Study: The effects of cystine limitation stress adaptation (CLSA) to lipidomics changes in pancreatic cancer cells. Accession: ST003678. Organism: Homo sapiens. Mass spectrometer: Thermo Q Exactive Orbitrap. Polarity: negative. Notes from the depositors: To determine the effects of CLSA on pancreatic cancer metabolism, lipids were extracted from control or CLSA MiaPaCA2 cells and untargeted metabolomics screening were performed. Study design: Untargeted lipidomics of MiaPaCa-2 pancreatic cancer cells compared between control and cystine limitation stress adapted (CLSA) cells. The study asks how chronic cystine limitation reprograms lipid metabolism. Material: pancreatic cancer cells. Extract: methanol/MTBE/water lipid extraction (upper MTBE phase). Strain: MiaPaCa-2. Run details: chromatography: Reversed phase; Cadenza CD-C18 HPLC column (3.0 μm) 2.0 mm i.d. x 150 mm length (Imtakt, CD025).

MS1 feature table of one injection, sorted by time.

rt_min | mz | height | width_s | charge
9.71 | 415.3074 | 7.4e4 | 15 | -
9.75 | 150.0028 | 7.9e4 | 56 | -
9.75 | 311.9750 | 7.4e4 | 60 | -
9.75 | 241.9968 | 6.7e4 | 10 | -
9.75 | 186.1143 | 5.9e4 | 48 | -
9.79 | 403.1234 | 6.6e4 | 25 | -
9.79 | 490.3306 | 6.4e4 | 13 | -
9.79 | 153.0567 | 6.3e4 | 39 | -
9.83 | 166.0518 | 5.9e4 | 31 | -
9.85 | 532.3021 | 1.1e5 | 14 | -
9.85 | 243.1968 | 5.8e4 | 31 | -
9.85 | 519.2081 | 5.2e4 | 30 | -
9.90 | 305.2490 | 1.8e5 | 14 | 1
9.90 | 151.0410 | 7.7e4 | 17 | -
9.93 | 331.2647 | 3.4e5 | 17 | 1
9.93 | 561.3595 | 2.7e5 | 17 | 1
9.93 | 485.3490 | 1.2e5 | 14 | -
9.93 | 377.2706 | 8.4e4 | 9 | -
9.93 | 385.1124 | 7.6e4 | 71 | -
9.93 | 555.2679 | 5.6e4 | 44 | -
9.99 | 578.3497 | 2.6e5 | 17 | 1
9.99 | 551.3290 | 1.2e5 | 9 | -
9.99 | 701.3546 | 6.1e4 | 10 | -
9.99 | 629.3483 | 5.6e4 | 10 | -
9.99 | 241.0335 | 5.3e4 | 18 | -
10.02 | 587.3750 | 3.8e5 | 15 | 1
10.02 | 393.1408 | 5.7e4 | 21 | -
10.02 | 215.1657 | 5.6e4 | 64 | -
10.02 | 256.9554 | 5.2e4 | 13 | -
10.05 | 604.3650 | 3.6e5 | 15 | 1
10.05 | 423.2792 | 1.2e5 | 15 | -
10.05 | 577.3462 | 8.4e4 | 12 | -
10.05 | 223.0204 | 8.2e4 | 59 | -
10.05 | 655.3638 | 8.1e4 | 12 | -
10.05 | 517.2294 | 8.0e4 | 15 | -
10.05 | 531.2072 | 6.7e4 | 21 | -
10.05 | 255.0265 | 6.4e4 | 11 | -
10.05 | 213.0160 | 6.1e4 | 39 | -
10.05 | 285.2074 | 5.7e4 | 33 | -
10.05 | 455.0143 | 5.3e4 | 25 | -
10.05 | 281.2489 | 5.1e4 | 25 | -
10.11 | 549.2181 | 6.9e4 | 19 | -
10.11 | 297.9592 | 6.5e4 | 16 | -
10.11 | 501.1965 | 6.1e4 | 43 | -
10.11 | 461.1663 | 5.5e4 | 23 | -
10.14 | 283.2646 | 6.8e4 | 22 | -
10.14 | 162.0207 | 5.6e4 | 30 | -
10.18 | 299.2595 | 2.4e5 | 18 | 1
10.18 | 579.2665 | 5.9e4 | 14 | -
10.18 | 319.0028 | 5.9e4 | 24 | -
10.18 | 501.0363 | 5.2e4 | 22 | -
10.21 | 503.1755 | 8.0e4 | 36 | -
10.21 | 281.0257 | 5.8e4 | 34 | -
10.21 | 451.2193 | 5.5e4 | 18 | -
10.25 | 487.1809 | 8.0e4 | 53 | -
10.25 | 357.1190 | 6.9e4 | 53 | -
10.25 | 487.0204 | 5.7e4 | 71 | -
10.28 | 241.1814 | 6.2e4 | 15 | -
10.28 | 257.0058 | 5.6e4 | 8 | -
10.39 | 372.3126 | 2.2e5 | 13 | 1
10.42 | 479.3384 | 1.0e5 | 11 | -
10.42 | 389.3028 | 9.0e4 | 11 | -
10.42 | 475.1820 | 8.5e4 | 7 | -
10.42 | 525.3797 | 7.7e4 | 31 | -
10.42 | 469.0300 | 5.4e4 | 27 | -
10.47 | 333.9384 | 6.2e4 | 9 | -
10.47 | 257.9393 | 5.2e4 | 15 | -
10.50 | 277.0931 | 8.2e4 | 62 | -
10.50 | 255.1604 | 7.8e4 | 33 | -
10.50 | 505.1911 | 6.9e4 | 31 | -
10.50 | 589.2512 | 6.4e4 | 8 | -
10.56 | 464.1778 | 3.0e5 | 24 | -
10.56 | 375.2029 | 2.3e5 | 24 | -
10.56 | 187.9425 | 1.9e5 | 29 | -
10.56 | 480.2093 | 1.9e5 | 32 | -
10.56 | 440.1779 | 1.9e5 | 21 | -
10.56 | 451.1827 | 1.7e5 | 27 | -
10.56 | 526.2145 | 1.7e5 | 27 | -
10.56 | 145.0880 | 1.6e5 | 186 | -
10.56 | 450.1622 | 1.6e5 | 24 | -
10.56 | 609.2790 | 1.6e5 | 26 | -
10.56 | 565.2513 | 1.6e5 | 35 | -
10.56 | 375.1300 | 1.5e5 | 38 | -
10.56 | 287.1502 | 1.5e5 | 21 | -
10.56 | 146.9395 | 1.5e5 | 35 | -
10.56 | 361.1871 | 1.5e5 | 29 | -
10.56 | 459.2239 | 1.5e5 | 32 | -
10.56 | 164.9578 | 1.4e5 | 21 | -
10.56 | 363.1304 | 1.3e5 | 29 | -
10.56 | 519.2084 | 9.1e4 | 30 | -
10.56 | 508.2043 | 7.6e4 | 33 | -
10.61 | 189.0412 | 5.9e5 | 17 | -
10.61 | 447.2241 | 5.8e5 | 19 | -
10.61 | 303.1089 | 5.6e5 | 29 | -
10.61 | 333.1195 | 5.5e5 | 24 | -
10.61 | 333.1559 | 5.4e5 | 22 | -
10.61 | 243.0875 | 5.2e5 | 19 | -
10.61 | 403.1620 | 4.9e5 | 24 | -
10.61 | 408.1515 | 4.8e5 | 22 | -
10.61 | 391.1980 | 4.8e5 | 19 | -
10.61 | 301.1295 | 4.6e5 | 24 | 1
10.61 | 259.0824 | 4.6e5 | 21 | -
10.61 | 447.1880 | 4.5e5 | 24 | -
10.61 | 271.1188 | 4.4e5 | 26 | -
10.61 | 317.1610 | 4.4e5 | 24 | -
10.61 | 452.1777 | 4.4e5 | 24 | 1
10.61 | 363.1666 | 4.3e5 | 26 | -
10.61 | 537.2558 | 4.3e5 | 19 | -
10.61 | 475.2191 | 4.1e5 | 19 | -
10.61 | 217.0722 | 3.9e5 | 19 | -
10.61 | 377.1461 | 3.8e5 | 24 | -
10.61 | 239.0929 | 3.7e5 | 26 | -
10.61 | 394.1360 | 3.7e5 | 19 | -
10.61 | 229.0721 | 3.6e5 | 21 | -
10.61 | 417.1773 | 3.5e5 | 24 | -
10.61 | 473.2831 | 3.5e5 | 17 | -
10.61 | 227.0930 | 3.3e5 | 26 | -
10.61 | 335.1351 | 3.2e5 | 24 | -
10.61 | 313.1296 | 3.1e5 | 24 | -
10.61 | 206.9711 | 3.0e5 | 10 | -
10.61 | 449.2038 | 3.0e5 | 21 | -
10.61 | 232.9322 | 2.8e5 | 18 | -
10.61 | 345.1195 | 2.8e5 | 24 | -
10.61 | 303.1452 | 2.7e5 | 33 | -
10.61 | 332.9223 | 2.7e5 | 19 | -
10.61 | 431.2294 | 2.6e5 | 17 | -
10.61 | 380.1567 | 2.6e5 | 21 | -
10.61 | 321.1560 | 2.5e5 | 29 | -
10.61 | 535.2394 | 2.5e5 | 17 | -
10.61 | 421.1723 | 2.4e5 | 15 | -
10.61 | 366.1412 | 2.4e5 | 15 | -
10.61 | 421.2086 | 2.4e5 | 22 | -
10.61 | 519.2449 | 2.3e5 | 21 | -
10.61 | 422.1674 | 2.3e5 | 19 | -
10.61 | 453.1983 | 2.3e5 | 15 | -
10.61 | 424.1828 | 2.3e5 | 19 | -
10.61 | 329.1247 | 2.2e5 | 29 | -
10.61 | 308.0990 | 2.2e5 | 13 | -
10.61 | 387.1665 | 2.2e5 | 30 | -
10.61 | 285.1344 | 2.2e5 | 15 | -
10.61 | 495.2452 | 2.1e5 | 21 | -
10.61 | 417.2136 | 2.0e5 | 19 | -
10.61 | 503.2500 | 2.0e5 | 21 | -
10.61 | 589.3553 | 1.9e5 | 13 | -
10.61 | 407.1566 | 1.6e5 | 30 | -
10.61 | 435.2242 | 1.4e5 | 24 | -
10.61 | 438.1625 | 1.3e5 | 24 | -
10.61 | 434.1671 | 1.3e5 | 30 | -
10.61 | 385.1888 | 1.3e5 | 24 | -
10.61 | 517.2655 | 1.3e5 | 26 | -
10.61 | 426.1624 | 1.3e5 | 13 | -
10.61 | 231.0515 | 1.2e5 | 32 | -
10.61 | 233.0671 | 1.1e5 | 24 | -
10.61 | 393.1412 | 1.1e5 | 19 | -
10.61 | 391.2091 | 1.0e5 | 17 | -
10.61 | 357.1924 | 1.0e5 | 15 | -
10.61 | 489.2708 | 1.0e5 | 24 | -
10.61 | 275.1502 | 1.0e5 | 21 | -
10.61 | 380.1202 | 9.9e4 | 19 | -
10.61 | 501.2348 | 9.9e4 | 26 | -
10.61 | 563.2725 | 9.5e4 | 31 | -
10.61 | 575.2726 | 9.4e4 | 22 | -
10.61 | 410.1312 | 9.4e4 | 19 | -
10.61 | 313.1660 | 9.3e4 | 24 | -
10.61 | 551.2347 | 9.1e4 | 29 | -
10.61 | 429.2136 | 8.4e4 | 24 | -
10.61 | 449.2400 | 7.6e4 | 32 | -
10.61 | 607.2615 | 7.5e4 | 24 | -
10.61 | 241.9965 | 7.4e4 | 28 | -
10.61 | 570.2421 | 6.8e4 | 18 | -
10.61 | 355.1409 | 6.2e4 | 24 | -
10.67 | 275.1138 | 6.1e5 | 19 | -
10.67 | 407.1930 | 6.1e5 | 19 | -
10.67 | 400.1566 | 5.9e5 | 21 | 1
10.67 | 347.1354 | 5.7e5 | 22 | -
10.67 | 479.2139 | 5.5e5 | 17 | -
10.67 | 299.1140 | 5.3e5 | 24 | -
10.67 | 315.1453 | 5.3e5 | 22 | -
10.67 | 213.0775 | 5.3e5 | 26 | -
10.67 | 493.2297 | 4.8e5 | 17 | -
10.67 | 521.2607 | 4.8e5 | 19 | -
10.67 | 509.2245 | 4.7e5 | 17 | -
10.67 | 553.2498 | 4.5e5 | 19 | 1
10.67 | 350.1098 | 4.4e5 | 19 | -
10.67 | 433.2086 | 4.3e5 | 17 | -
10.67 | 203.0568 | 4.3e5 | 19 | -
10.67 | 289.0930 | 4.2e5 | 22 | -
10.67 | 241.1087 | 4.2e5 | 38 | -
10.67 | 339.2099 | 4.2e5 | 13 | -
10.67 | 477.2347 | 4.1e5 | 22 | 1
10.67 | 431.1930 | 4.0e5 | 21 | -
10.67 | 215.0568 | 4.0e5 | 19 | -
10.67 | 405.1772 | 4.0e5 | 19 | -
10.67 | 392.1564 | 4.0e5 | 17 | -
10.67 | 379.1616 | 3.9e5 | 22 | -
10.67 | 185.0463 | 3.7e5 | 19 | -
10.67 | 436.1824 | 3.7e5 | 24 | -
10.67 | 242.9437 | 3.6e5 | 24 | -
10.67 | 271.0824 | 3.5e5 | 13 | -
10.67 | 396.1516 | 3.5e5 | 19 | -
10.67 | 175.0619 | 3.5e5 | 19 | -
10.67 | 359.1717 | 3.4e5 | 26 | -
10.67 | 343.1403 | 3.3e5 | 19 | -
10.67 | 352.1254 | 3.3e5 | 19 | -
10.67 | 393.1775 | 3.3e5 | 17 | -
10.67 | 347.1716 | 3.3e5 | 21 | -
10.67 | 329.1610 | 3.3e5 | 21 | -
10.67 | 465.2348 | 3.2e5 | 13 | -
10.67 | 461.2398 | 3.2e5 | 13 | -
10.67 | 423.1880 | 3.2e5 | 24 | -
10.67 | 437.2030 | 3.1e5 | 13 | -
10.67 | 481.2293 | 3.0e5 | 19 | -
10.67 | 245.0669 | 3.0e5 | 19 | -
10.67 | 549.2547 | 3.0e5 | 17 | 1
10.67 | 315.1089 | 3.0e5 | 22 | -
10.67 | 364.1255 | 2.9e5 | 19 | -
10.67 | 384.9361 | 2.9e5 | 17 | -
10.67 | 283.1190 | 2.8e5 | 26 | -
10.67 | 505.2295 | 2.8e5 | 18 | -
10.67 | 373.1509 | 2.8e5 | 24 | -
10.67 | 461.2032 | 2.8e5 | 16 | -
10.67 | 399.1670 | 2.8e5 | 13 | -
10.67 | 433.1721 | 2.8e5 | 22 | -
10.67 | 491.2139 | 2.8e5 | 24 | -
10.67 | 387.2030 | 2.7e5 | 19 | -
10.67 | 336.0941 | 2.7e5 | 13 | -
10.67 | 338.1096 | 2.7e5 | 21 | -
10.67 | 336.1304 | 2.7e5 | 16 | -
10.67 | 291.1086 | 2.6e5 | 13 | -
10.67 | 477.1982 | 2.6e5 | 21 | -
10.67 | 349.1510 | 2.6e5 | 24 | -
10.67 | 489.2345 | 2.6e5 | 13 | -
10.67 | 377.1820 | 2.5e5 | 19 | -
10.67 | 567.2680 | 2.5e5 | 16 | -
10.67 | 351.1222 | 2.5e5 | 13 | -
10.67 | 445.2085 | 2.5e5 | 24 | -
10.67 | 322.1148 | 2.5e5 | 13 | -
10.67 | 327.1452 | 2.4e5 | 13 | -
10.67 | 371.1715 | 2.3e5 | 17 | -
10.67 | 159.0308 | 2.3e5 | 17 | -
10.67 | 293.1760 | 2.2e5 | 22 | -
10.67 | 551.2714 | 2.1e5 | 19 | -
10.67 | 241.0722 | 2.0e5 | 29 | -
10.67 | 579.3035 | 1.8e5 | 26 | -
10.67 | 307.0958 | 1.4e5 | 17 | -
10.67 | 320.0989 | 1.4e5 | 18 | -
10.67 | 365.1822 | 1.4e5 | 29 | -
10.67 | 533.2607 | 1.4e5 | 29 | -
10.67 | 365.1463 | 1.3e5 | 21 | -
10.67 | 424.1466 | 1.3e5 | 22 | -
10.67 | 491.2504 | 1.3e5 | 19 | -
10.67 | 277.1294 | 1.3e5 | 24 | -
10.67 | 229.9375 | 1.3e5 | 18 | -
10.67 | 443.1933 | 1.2e5 | 22 | -
10.67 | 247.1189 | 1.2e5 | 38 | -
10.67 | 607.2979 | 1.2e5 | 19 | -
10.67 | 226.9665 | 1.2e5 | 33 | -
10.67 | 476.8768 | 1.2e5 | 44 | -
10.67 | 595.2982 | 1.2e5 | 22 | -
10.67 | 415.1614 | 1.2e5 | 26 | -
10.67 | 343.1767 | 1.1e5 | 19 | -
10.67 | 468.1731 | 1.1e5 | 24 | -
10.67 | 287.0776 | 1.1e5 | 24 | -
10.67 | 611.2949 | 1.0e5 | 21 | -
10.67 | 351.1667 | 1.0e5 | 22 | -
10.67 | 507.2451 | 9.8e4 | 21 | -
10.67 | 545.2604 | 9.5e4 | 24 | -
10.67 | 341.1244 | 9.4e4 | 26 | -
10.67 | 437.0237 | 9.1e4 | 91 | -
10.67 | 459.1874 | 8.8e4 | 51 | -
10.67 | 341.1611 | 8.8e4 | 37 | -
10.67 | 487.2191 | 8.7e4 | 27 | -
10.67 | 275.0774 | 8.7e4 | 24 | -
10.67 | 363.2033 | 8.6e4 | 21 | -
10.67 | 287.2229 | 8.4e4 | 29 | -
10.67 | 511.2396 | 8.2e4 | 24 | -
10.67 | 651.3263 | 8.2e4 | 28 | -
10.67 | 165.0202 | 7.8e4 | 40 | -
10.67 | 141.0567 | 7.6e4 | 97 | -
10.67 | 211.0618 | 7.5e4 | 44 | -
10.67 | 311.2233 | 7.5e4 | 33 | -
10.67 | 492.2089 | 7.5e4 | 18 | -
10.67 | 495.2088 | 7.2e4 | 18 | -
10.67 | 315.0093 | 6.8e4 | 30 | -
10.67 | 293.1243 | 6.3e4 | 29 | -
10.72 | 537.4891 | 5.6e5 | 13 | -
10.72 | 378.1407 | 4.9e5 | 21 | -
10.72 | 319.1402 | 4.6e5 | 29 | -
10.72 | 261.0980 | 4.2e5 | 29 | -
10.72 | 334.1146 | 3.4e5 | 19 | -
10.72 | 159.9765 | 3.1e5 | 40 | -
10.72 | 385.1506 | 2.9e5 | 15 | -
10.72 | 505.2659 | 2.9e5 | 19 | -
10.72 | 310.9314 | 2.8e5 | 24 | -
10.72 | 454.1935 | 2.7e5 | 21 | -
10.72 | 155.0724 | 2.7e5 | 32 | -
10.72 | 510.2197 | 2.6e5 | 22 | -
10.72 | 285.0982 | 2.5e5 | 22 | -
10.72 | 420.1518 | 2.5e5 | 22 | -
10.72 | 401.1825 | 2.4e5 | 17 | -
10.72 | 359.1352 | 2.4e5 | 29 | -
10.72 | 323.0908 | 2.3e5 | 19 | -
10.72 | 220.9686 | 2.2e5 | 22 | -
10.72 | 470.1884 | 2.2e5 | 22 | -
10.72 | 429.1773 | 2.0e5 | 24 | -
10.72 | 496.2041 | 1.9e5 | 24 | -
10.72 | 465.1986 | 1.9e5 | 19 | -
10.72 | 449.1672 | 1.9e5 | 21 | -
10.72 | 255.1241 | 1.8e5 | 21 | -
10.72 | 405.2139 | 1.8e5 | 21 | -
10.72 | 264.9345 | 1.6e5 | 33 | -
10.72 | 258.9160 | 1.4e5 | 24 | -
10.72 | 521.2243 | 1.4e5 | 30 | -
10.72 | 451.2192 | 1.2e5 | 12 | -
10.72 | 438.1993 | 1.2e5 | 24 | -
10.72 | 301.1660 | 1.1e5 | 31 | -
10.72 | 584.2580 | 1.1e5 | 24 | -
10.72 | 225.0774 | 1.1e5 | 47 | -
10.72 | 591.2667 | 1.1e5 | 27 | -
10.72 | 415.1976 | 1.1e5 | 29 | -
10.72 | 392.1208 | 1.0e5 | 19 | -
10.72 | 494.1882 | 1.0e5 | 21 | -
10.72 | 271.1552 | 1.0e5 | 21 | -
10.72 | 349.1147 | 9.7e4 | 19 | -
10.72 | 201.0411 | 9.0e4 | 19 | -
10.72 | 155.0359 | 8.9e4 | 42 | -
10.72 | 323.1351 | 8.6e4 | 40 | -
10.72 | 362.1098 | 8.2e4 | 16 | -
10.72 | 365.0247 | 7.9e4 | 31 | -
10.72 | 566.2482 | 7.6e4 | 37 | -
10.72 | 649.3109 | 7.2e4 | 26 | -
10.72 | 522.2211 | 6.8e4 | 31 | -
10.72 | 313.2388 | 6.6e4 | 38 | -
10.72 | 472.8826 | 6.5e4 | 42 | -
10.78 | 190.9292 | 4.1e5 | 27 | -
10.78 | 381.1751 | 2.6e5 | 24 | -
10.78 | 373.1873 | 2.4e5 | 32 | -
10.78 | 213.1139 | 2.0e5 | 48 | -
10.78 | 494.2245 | 1.8e5 | 27 | -
10.78 | 305.1609 | 1.7e5 | 32 | -
10.78 | 498.2195 | 1.6e5 | 24 | -
10.78 | 406.1359 | 1.5e5 | 26 | -
10.78 | 319.1039 | 1.4e5 | 32 | -
10.78 | 410.1675 | 1.4e5 | 19 | -
10.78 | 291.1451 | 1.4e5 | 48 | -
10.78 | 473.2033 | 1.3e5 | 29 | -
10.78 | 326.9039 | 1.3e5 | 28 | -
10.78 | 450.1986 | 1.2e5 | 40 | -
10.78 | 482.1885 | 1.1e5 | 35 | -
10.78 | 436.1470 | 1.1e5 | 21 | -
10.78 | 489.1978 | 1.1e5 | 55 | -
10.78 | 561.2566 | 9.6e4 | 43 | -
10.78 | 269.1397 | 9.4e4 | 27 | -
10.78 | 306.1279 | 6.2e4 | 40 | -
10.83 | 185.1191 | 1.2e5 | 67 | -
10.83 | 289.1659 | 9.5e4 | 29 | -
10.83 | 417.1398 | 9.3e4 | 27 | -
10.83 | 335.1715 | 7.9e4 | 7 | -
10.87 | 288.1173 | 7.1e4 | 14 | -
10.87 | 287.0327 | 6.5e4 | 12 | -
10.87 | 621.2792 | 5.5e4 | 24 | -
10.90 | 144.9244 | 3.9e5 | 17 | -
10.90 | 426.1725 | 3.2e5 | 12 | 1
10.90 | 349.1873 | 8.1e4 | 12 | -
10.90 | 260.9163 | 5.7e4 | 31 | -
10.95 | 337.0297 | 1.1e5 | 104 | -
10.95 | 245.1396 | 8.8e4 | 74 | -
10.95 | 260.1222 | 8.5e4 | 50 | -
10.95 | 153.0567 | 6.6e4 | 60 | -
10.95 | 563.2359 | 6.0e4 | 62 | -
10.95 | 531.2074 | 5.6e4 | 57 | -
11.02 | 433.3330 | 8.3e4 | 10 | -
11.02 | 307.0025 | 7.2e4 | 31 | -
11.02 | 376.1703 | 6.0e4 | 15 | -
11.02 | 301.0121 | 5.7e4 | 14 | -
11.05 | 373.1129 | 5.9e4 | 49 | -
11.08 | 401.1072 | 1.2e5 | 20 | -
11.08 | 459.1492 | 9.0e4 | 37 | -
11.08 | 371.0964 | 8.1e4 | 23 | -
11.08 | 385.1123 | 7.1e4 | 50 | -
11.08 | 461.1664 | 6.3e4 | 18 | -
11.12 | 146.9670 | 4.1e5 | 67 | -
11.12 | 496.2039 | 1.1e5 | 23 | -
11.12 | 429.1388 | 9.4e4 | 37 | -
11.12 | 508.2037 | 8.7e4 | 25 | -
11.12 | 338.1097 | 8.4e4 | 23 | -
11.12 | 389.1075 | 8.3e4 | 13 | -
11.12 | 213.0161 | 7.8e4 | 27 | -
11.12 | 443.1546 | 7.6e4 | 27 | -
11.12 | 241.9967 | 7.3e4 | 14 | -
11.12 | 401.0058 | 6.4e4 | 11 | -
11.12 | 440.1779 | 6.3e4 | 17 | -
11.12 | 447.1496 | 6.2e4 | 28 | -
11.12 | 403.1233 | 6.1e4 | 41 | -
11.12 | 322.1148 | 6.1e4 | 17 | -
11.12 | 492.2097 | 6.1e4 | 17 | -
11.12 | 494.1886 | 5.8e4 | 10 | -
11.12 | 165.0565 | 5.8e4 | 27 | -
11.12 | 538.2535 | 5.6e4 | 31 | -
11.12 | 358.9953 | 5.3e4 | 45 | -
